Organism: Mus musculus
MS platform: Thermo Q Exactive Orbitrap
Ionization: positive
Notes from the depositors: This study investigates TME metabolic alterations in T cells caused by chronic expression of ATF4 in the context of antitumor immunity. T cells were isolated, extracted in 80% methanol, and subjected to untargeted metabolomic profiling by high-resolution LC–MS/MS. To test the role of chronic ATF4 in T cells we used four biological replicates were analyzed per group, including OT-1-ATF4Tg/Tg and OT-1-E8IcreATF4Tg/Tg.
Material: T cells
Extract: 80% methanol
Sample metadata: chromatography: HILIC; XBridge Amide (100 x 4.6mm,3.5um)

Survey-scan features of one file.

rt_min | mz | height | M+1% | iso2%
6.87 | 228.142 | 2.9e4 | - | -
6.87 | 90.061 | 2.9e4 | - | -
6.87 | 273.181 | 2.8e4 | - | -
6.89 | 707.074 | 5.9e5 | - | -
6.89 | 338.050 | 5.7e5 | - | -
6.89 | 340.047 | 4.7e5 | - | -
6.89 | 181.037 | 3.7e5 | - | -
6.89 | 721.054 | 3.5e5 | - | -
6.89 | 285.047 | 3.0e5 | - | -
6.89 | 336.053 | 2.7e5 | - | -
6.89 | 873.072 | 2.6e5 | - | -
6.89 | 446.054 | 2.4e5 | - | -
6.89 | 79.229 | 2.3e5 | - | -
6.89 | 444.056 | 2.2e5 | - | -
6.89 | 607.060 | 2.1e5 | 44 | 39
6.89 | 605.063 | 2.0e5 | - | -
6.89 | 551.062 | 1.9e5 | - | -
6.89 | 79.007 | 1.9e5 | - | -
6.89 | 342.044 | 1.9e5 | - | -
6.89 | 287.044 | 1.9e5 | - | -
6.89 | 79.451 | 1.8e5 | - | -
6.89 | 499.056 | 1.8e5 | - | -
6.89 | 821.069 | 1.7e5 | - | -
6.89 | 497.059 | 1.7e5 | - | -
6.89 | 501.053 | 1.4e5 | - | -
6.89 | 79.227 | 1.3e5 | - | -
6.89 | 817.074 | 1.2e5 | - | -
6.89 | 550.063 | 1.1e5 | - | -
6.89 | 823.065 | 1.1e5 | - | -
6.89 | 393.050 | 1.1e5 | - | -
6.89 | 79.005 | 1.0e5 | - | -
6.89 | 660.062 | 1.0e5 | - | -
6.89 | 79.449 | 9.9e4 | - | -
6.89 | 604.064 | 9.7e4 | - | -
6.89 | 79.672 | 8.1e4 | - | -
6.89 | 78.785 | 7.9e4 | - | -
6.89 | 658.064 | 7.8e4 | - | -
6.89 | 825.062 | 7.1e4 | - | -
6.89 | 450.048 | 6.5e4 | - | -
6.89 | 442.059 | 6.5e4 | - | -
